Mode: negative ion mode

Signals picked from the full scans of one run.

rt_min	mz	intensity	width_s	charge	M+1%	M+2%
16.99	781.473	1.9e2	4	-	-	-
16.99	745.489	1.6e2	4	1	48	-
16.99	639.378	9.1e1	4	-	-	-
17.00	679.405	3.3e2	5	1	50	-
17.01	437.347	7.4e1	6	-	-	-
17.02	495.347	9.7e1	5	-	-	-
17.03	112.985	1.5e2	95	-	-	-
17.05	465.334	1.7e3	3	1	36	8
17.05	451.332	6.6e1	8	-	-	-
17.06	218.826	5.6e1	20	-	-	-
17.06	200.858	1.4e2	35	-	-	-
17.06	234.820	7.1e1	5	-	-	-
17.07	100.932	2.6e2	158	-	-	-
17.07	199.852	1.0e2	25	-	-	-
17.08	479.320	2.1e2	4	1	37	-
17.08	699.502	5.9e1	3	-	-	-
17.09	697.518	6.6e1	7	-	-	-
17.09	981.578	5.6e1	9	-	-	-
17.13	234.823	6.7e1	6	-	-	-
17.15	481.334	3.5e2	7	1	35	-
17.19	451.355	5.7e2	4	1	27	-
17.25	669.526	2.6e2	7	1	46	18
17.25	479.353	1.5e2	4	-	-	-
17.28	117.923	5.7e1	11	-	-	-
17.30	234.823	5.7e1	7	-	-	-
17.31	136.893	1.0e2	48	1	13	-
17.31	113.926	5.7e1	51	-	-	-
17.32	115.916	4.6e2	176	-	-	-
17.32	144.924	6.4e1	51	-	-	-
17.34	669.516	6.6e1	4	-	-	-
17.37	134.894	2.8e2	49	1	14	-
17.38	405.271	1.3e2	35	-	-	-
17.38	697.520	9.3e1	4	-	-	-
17.38	234.819	5.6e1	5	-	-	-
17.42	234.823	6.1e1	6	-	-	-
17.42	467.323	5.9e1	8	-	-	-
17.43	793.514	8.6e1	4	-	-	-
17.45	405.266	1.2e2	6	-	-	-
17.45	467.316	5.6e1	5	-	-	-
17.48	819.529	4.2e2	3	1	49	15
17.48	747.473	8.9e1	4	-	-	-
17.52	234.821	6.6e1	7	-	-	-
17.56	199.851	8.5e1	12	-	-	-
17.56	805.620	6.1e1	7	-	-	-
17.58	669.495	1.5e2	6	-	-	-
17.59	670.489	8.1e1	4	-	-	-
17.59	465.343	7.5e1	5	1	31	-
17.60	125.901	6.0e1	5	-	-	-
17.61	123.905	7.4e1	5	-	-	-
17.61	214.835	6.5e1	3	-	-	-
17.61	132.870	6.3e1	10	-	-	-
17.61	223.802	6.0e1	6	-	-	-
17.61	114.936	7.9e1	6	-	-	-
17.62	405.270	1.7e2	23	-	-	-
17.64	763.585	6.1e1	5	-	-	-
17.69	763.573	6.1e1	10	-	-	-
17.70	697.485	3.5e2	5	1	44	20
17.70	719.469	6.3e1	6	-	-	-
17.78	200.857	9.5e1	5	-	-	-
17.82	178.865	3.9e2	2	-	-	-
17.82	182.860	3.6e2	2	-	-	-
17.82	104.911	2.7e2	2	-	-	-
17.82	148.900	2.7e2	2	-	-	-
17.82	699.628	2.1e2	2	-	-	-
17.82	184.861	1.5e2	3	-	-	-
17.82	851.546	1.5e2	2	-	-	-
17.82	689.608	1.2e2	3	-	-	-
17.82	157.933	1.1e2	2	-	-	-
17.82	274.856	1.0e2	2	-	-	-
17.82	461.786	8.3e1	3	-	-	-
17.82	817.553	7.8e1	4	-	-	-
17.83	136.872	4.2e2	3	-	-	-
17.83	134.875	3.8e2	3	-	-	-
17.83	140.869	1.4e2	2	-	-	-
17.83	170.833	5.3e2	3	-	-	-
17.83	172.831	4.4e2	3	-	-	-
17.83	168.837	3.4e2	3	-	-	-
17.83	174.831	2.2e2	4	-	-	-
17.83	135.902	7.8e1	2	-	-	-
17.84	102.948	1.3e2	2	-	-	-
17.84	115.922	6.7e1	2	-	-	-
17.87	201.803	2.9e2	2	-	-	-
17.87	193.817	1.5e2	3	-	-	-
17.87	134.894	1.3e2	2	-	-	-
17.87	241.798	1.0e2	3	-	-	-
17.87	279.769	5.6e1	6	-	-	-
17.88	164.835	4.2e2	2	-	-	-
17.88	158.847	1.4e2	2	-	-	-
17.88	198.812	6.7e1	3	-	-	-
17.88	271.739	6.2e1	2	-	-	-
17.89	176.838	8.6e1	3	-	-	-
17.89	141.869	7.8e1	5	-	-	-
17.89	128.879	6.5e1	8	-	-	-
17.90	125.873	1.6e2	8	-	-	-
17.90	127.872	1.3e2	6	-	-	-
17.91	126.882	1.0e2	8	-	-	-
17.92	207.832	6.6e1	4	-	-	-
17.92	163.843	5.6e1	5	-	-	-
17.93	297.829	7.0e1	7	-	-	-
17.94	180.901	8.9e1	9	-	-	-
